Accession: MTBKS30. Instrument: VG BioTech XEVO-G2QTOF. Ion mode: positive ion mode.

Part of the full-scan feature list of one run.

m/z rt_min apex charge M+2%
626.648 11.02 4.1e2 - -
731.136 11.02 5.7e2 - -
526.425 11.02 4.5e2 - -
547.359 11.02 3.2e2 - -
226.181 11.02 5.0e2 - -
731.119 11.02 4.1e2 - -
731.150 11.02 4.0e2 - -
235.133 11.02 3.4e2 - -
732.155 11.02 3.1e2 - -
763.246 11.02 3.0e2 - -
710.210 11.02 6.6e2 - -
570.459 11.02 4.1e2 - -
153.129 11.02 3.5e2 - -
249.257 11.02 3.4e2 - -
284.262 11.02 5.4e2 - -
354.402 11.02 3.3e2 - -
245.112 11.03 3.4e2 - -
356.347 11.03 5.9e2 - -
752.221 11.03 4.4e2 - -
171.148 11.03 8.2e2 - -
778.263 11.03 4.1e2 - -
626.670 11.03 3.9e2 1 -
112.086 11.03 3.3e2 - -
254.155 11.03 3.3e2 - -
547.351 11.03 3.2e2 - -
282.252 11.03 3.6e2 - -
421.354 11.04 5.6e2 - -
268.085 11.04 4.1e2 - -
265.252 11.04 3.1e2 - -
295.222 11.04 3.8e2 - -
279.226 11.04 3.6e2 - -
171.138 11.04 5.0e2 - -
438.374 11.04 3.2e2 - -
356.353 11.04 5.9e2 - -
354.409 11.04 4.6e2 1 -
377.325 11.04 7.1e2 - -
391.282 11.04 4.1e2 - -
563.194 11.04 3.3e2 - -
153.125 11.05 4.3e2 - -
245.116 11.05 3.7e2 - -
609.303 11.05 3.7e2 - -
333.296 11.05 3.5e2 - -
315.258 11.05 3.1e2 - -
268.266 11.05 2.9e2 - -
279.231 11.05 5.0e2 - -
282.249 11.05 4.2e2 - -
438.381 11.05 4.1e2 - -
200.164 11.05 3.4e2 - -
187.125 11.05 3.0e2 - -
153.130 11.05 4.6e2 - -
236.145 11.05 3.6e2 - -
226.181 11.05 4.6e2 - -
459.313 11.05 4.3e2 - -
611.317 11.05 3.6e2 - -
626.665 11.05 3.3e2 - -
189.959 11.05 3.1e2 - -
268.081 11.06 3.8e2 - -
251.185 11.06 3.5e2 - -
333.301 11.06 3.4e2 - -
710.203 11.06 3.0e2 - -
793.228 11.06 6.6e2 - -
100.075 11.06 3.8e2 - -
459.304 11.06 3.6e2 - -
146.979 11.07 6.5e2 - -
354.406 11.07 3.8e2 - -
142.097 11.07 2.9e2 - -
171.149 11.07 6.2e2 - -
207.159 11.07 5.4e2 - -
245.119 11.07 4.9e2 - -
254.154 11.07 3.2e2 - -
124.088 11.07 3.6e2 - -
255.228 11.07 3.5e2 - -
171.145 11.08 5.6e2 - -
354.414 11.08 3.4e2 - -
151.097 11.08 3.6e2 - -
295.226 11.08 3.3e2 - -
611.310 11.08 3.7e2 - -
130.161 11.08 3.4e2 - -
293.209 11.08 3.0e2 - -
240.157 11.09 6.2e2 - -
267.277 11.09 5.1e2 - -
207.155 11.09 4.2e2 - -
245.114 11.09 3.9e2 - -
142.098 11.10 3.3e2 - -
279.231 11.10 4.3e2 - -
200.165 11.10 3.2e2 - -
207.160 11.10 5.4e2 - -
284.295 11.10 3.4e2 - -
254.151 11.11 3.2e2 - -
611.310 11.11 3.0e2 - -
251.191 11.11 2.9e2 - -
293.211 11.11 3.6e2 - -
611.321 11.11 3.5e2 - -
295.226 11.12 3.5e2 - -
184.132 11.12 4.5e2 - -
283.258 11.12 4.8e2 - -
283.278 11.12 4.4e2 - -
136.021 11.12 3.2e2 - -
235.180 11.12 4.2e2 - -
289.143 11.12 3.0e2 - -
283.285 11.12 3.6e2 - -
793.260 11.13 3.4e2 - -
371.107 11.13 3.1e2 - -
102.072 11.13 3.3e2 - -
391.278 11.13 3.0e2 - -
609.274 11.13 3.4e2 - -
282.220 11.13 6.6e2 - -
104.106 11.13 5.8e2 - -
622.262 11.13 5.7e2 - -
255.231 11.13 3.2e2 - -
279.234 11.14 3.6e2 - -
281.251 11.14 5.7e2 - -
240.161 11.14 6.0e2 - -
793.250 11.14 4.6e2 - -
171.149 11.14 7.5e2 - -
283.263 11.14 7.3e2 - -
354.411 11.14 5.3e2 - -
149.019 11.14 3.1e2 - -
158.117 11.14 2.9e2 - -
202.180 11.15 3.6e2 - -
143.125 11.15 3.1e2 - -
391.282 11.15 3.3e2 - -
130.158 11.15 5.5e2 - -
142.096 11.16 3.6e2 - -
240.157 11.16 6.6e2 - -
245.116 11.16 4.2e2 - -
200.164 11.16 3.5e2 - -
207.165 11.16 3.4e2 - -
338.344 11.16 5.1e2 - -
281.247 11.16 4.9e2 - -
136.024 11.16 2.9e2 - -
207.160 11.16 4.3e2 - -
279.235 11.17 3.9e2 - -
200.161 11.17 3.8e2 - -
198.146 11.17 3.4e2 - -
267.265 11.17 3.2e2 - -
170.096 11.17 3.1e2 - -
295.228 11.17 3.0e2 - -
235.179 11.18 4.5e2 - -
189.958 11.18 3.1e2 - -
592.275 11.18 4.0e2 - -
293.208 11.18 3.4e2 - -
187.127 11.18 3.0e2 - -
354.407 11.18 5.5e2 - -
592.262 11.18 7.9e2 - -
279.230 11.19 3.6e2 - -
235.182 11.19 4.7e2 - -
207.159 11.19 6.4e2 - -
236.141 11.19 3.6e2 - -
240.159 11.19 6.5e2 - -
184.132 11.20 5.2e2 - -
592.276 11.20 6.6e2 - -
200.163 11.20 4.2e2 - -
354.413 11.20 3.4e2 - -
202.179 11.20 3.0e2 - -
240.270 11.20 3.2e2 - -
170.097 11.21 3.5e2 - -
391.281 11.21 3.1e2 - -
281.248 11.21 3.5e2 - -
153.138 11.22 6.0e2 1 -
235.178 11.22 3.6e2 - -
240.157 11.22 4.9e2 - -
245.116 11.22 5.3e2 - -
254.156 11.22 3.1e2 - -
496.415 11.22 3.4e2 - -
184.134 11.23 5.8e2 - -
143.124 11.23 3.2e2 - -
270.278 11.23 4.2e2 - -
226.178 11.23 6.3e2 - -
200.166 11.24 3.9e2 - -
391.344 11.24 3.8e2 - -
149.021 11.24 3.4e2 - -
429.293 11.24 3.1e2 - -
391.283 11.24 3.0e2 - -
184.132 11.24 5.3e2 - -
270.281 11.24 4.3e2 - -
271.266 11.24 3.4e2 - -
628.499 11.25 3.4e2 - -
561.379 11.25 3.1e2 - -
251.187 11.25 3.5e2 - -
354.411 11.25 5.2e2 - -
593.270 11.25 4.4e2 - -
254.152 11.25 4.6e2 - -
142.097 11.25 4.0e2 - -
235.180 11.25 3.8e2 - -
236.149 11.26 3.0e2 - -
391.342 11.26 3.4e2 - -
111.020 11.26 4.1e2 - -
429.299 11.26 3.0e2 - -
354.402 11.27 3.4e2 - -
279.234 11.27 3.0e2 - -
365.173 11.27 2.9e2 - -
104.106 11.27 7.5e2 - -
354.409 11.27 3.8e2 - -
593.265 11.28 3.3e2 - -
245.114 11.28 6.2e2 - -
251.184 11.29 4.1e2 - -
271.271 11.29 4.3e2 - -
391.282 11.29 3.0e2 - -
289.141 11.29 4.1e2 - -
